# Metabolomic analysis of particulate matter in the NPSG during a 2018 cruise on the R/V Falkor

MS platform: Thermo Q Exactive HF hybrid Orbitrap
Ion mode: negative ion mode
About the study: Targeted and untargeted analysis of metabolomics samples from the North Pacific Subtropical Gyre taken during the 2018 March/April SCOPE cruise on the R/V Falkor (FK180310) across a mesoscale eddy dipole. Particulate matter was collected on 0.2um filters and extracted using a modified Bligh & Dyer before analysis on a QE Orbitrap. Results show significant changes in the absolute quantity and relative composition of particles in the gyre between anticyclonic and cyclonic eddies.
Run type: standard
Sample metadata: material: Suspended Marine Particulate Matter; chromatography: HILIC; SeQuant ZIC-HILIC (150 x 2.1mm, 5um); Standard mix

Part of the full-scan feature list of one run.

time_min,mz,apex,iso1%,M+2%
15.65,219.088,1.0e5,-,-
15.66,99.044,1.2e5,-,-
15.69,60.870,5.1e5,-,-
15.69,60.979,1.4e5,-,-
15.71,166.054,1.3e5,-,-
15.71,74.024,1.3e5,-,-
15.71,133.059,1.2e5,-,-
15.71,191.057,1.2e5,-,-
15.72,159.067,4.3e5,-,-
15.72,227.278,1.8e5,-,-
15.77,110.043,1.3e5,-,-
15.77,61.005,1.2e5,-,-
15.77,139.050,1.1e5,-,-
15.78,114.935,3.2e5,-,-
15.78,183.067,1.2e5,-,-
15.80,228.089,1.2e5,-,-
15.80,210.078,1.1e5,-,-
15.83,127.050,1.1e5,-,-
15.83,105.959,1.1e5,-,-
15.83,191.094,1.0e5,-,-
15.83,108.039,1.0e5,-,-
15.84,157.051,4.0e5,-,-
15.84,201.078,1.9e5,-,-
15.84,216.089,1.4e5,-,-
15.84,138.030,1.4e5,-,-
15.86,130.040,6.5e5,-,-
15.86,116.024,2.0e5,-,-
15.86,184.062,1.5e5,-,-
15.86,174.067,1.3e5,-,-
15.86,158.046,1.1e5,-,-
15.91,134.981,7.0e5,-,-
15.91,60.870,6.3e5,-,-
15.92,60.974,1.7e5,-,-
15.92,135.055,1.4e5,-,-
15.92,156.942,1.1e5,-,-
15.92,215.093,1.1e5,-,-
15.94,149.962,1.3e5,-,-
15.94,164.082,1.2e5,-,-
15.95,203.093,1.6e5,-,-
15.97,60.957,2.3e5,-,-
15.97,214.081,1.6e5,-,-
15.97,208.949,1.0e5,-,-
15.98,135.982,1.4e5,-,-
16.03,174.941,1.2e5,-,-
16.04,61.027,2.6e5,-,-
16.04,60.947,2.1e5,-,-
16.04,311.898,1.4e5,-,-
16.04,134.985,1.1e5,-,-
16.07,190.974,7.0e5,-,-
16.07,61.009,1.9e5,-,-
16.07,60.974,1.8e5,-,-
16.07,60.016,1.6e5,-,-
16.09,60.870,4.7e5,-,-
16.10,105.935,1.6e5,-,-
16.10,84.019,1.2e5,-,-
16.12,114.935,2.1e5,-,-
16.13,191.975,2.9e5,-,-
16.13,146.024,1.2e5,-,-
16.15,311.398,1.3e5,-,-
16.15,99.925,1.1e5,-,-
16.18,130.040,5.6e5,-,-
16.18,171.067,5.5e5,-,-
16.18,144.056,3.2e5,-,-
16.18,119.024,2.8e5,-,-
16.18,191.057,1.4e5,-,-
16.18,191.093,1.2e5,-,-
16.18,203.093,1.1e5,-,-
16.19,216.089,2.2e5,-,-
16.19,227.278,1.4e5,-,-
16.19,185.082,1.3e5,-,-
16.19,208.950,1.2e5,-,-
16.19,149.962,1.1e5,-,-
16.19,256.424,1.0e5,-,-
16.22,201.078,1.5e5,-,-
16.22,311.897,1.4e5,-,-
16.22,127.050,1.3e5,-,-
16.22,166.054,1.2e5,-,-
16.24,60.870,4.6e5,-,-
16.24,105.959,1.0e5,-,-
16.25,61.017,5.7e5,-,-
16.25,192.972,3.6e5,-,-
16.25,165.019,1.3e5,-,-
16.27,136.051,6.4e5,-,-
16.27,105.045,6.0e5,-,-
16.27,107.024,4.5e5,-,-
16.27,123.055,4.4e5,-,-
16.27,110.035,3.8e5,-,-
16.27,60.947,2.5e5,-,-
16.27,61.036,1.9e5,-,-
16.27,152.046,1.7e5,-,-
16.27,174.067,1.3e5,-,-
16.27,112.039,1.2e5,-,-
16.27,135.030,1.1e5,-,-
16.27,165.078,1.1e5,-,-
16.27,193.073,1.1e5,-,-
16.29,146.035,2.0e5,-,-
16.29,107.037,1.3e5,-,-
16.29,133.059,1.1e5,-,-
16.30,210.059,1.7e5,-,-
16.30,249.971,1.3e5,-,-
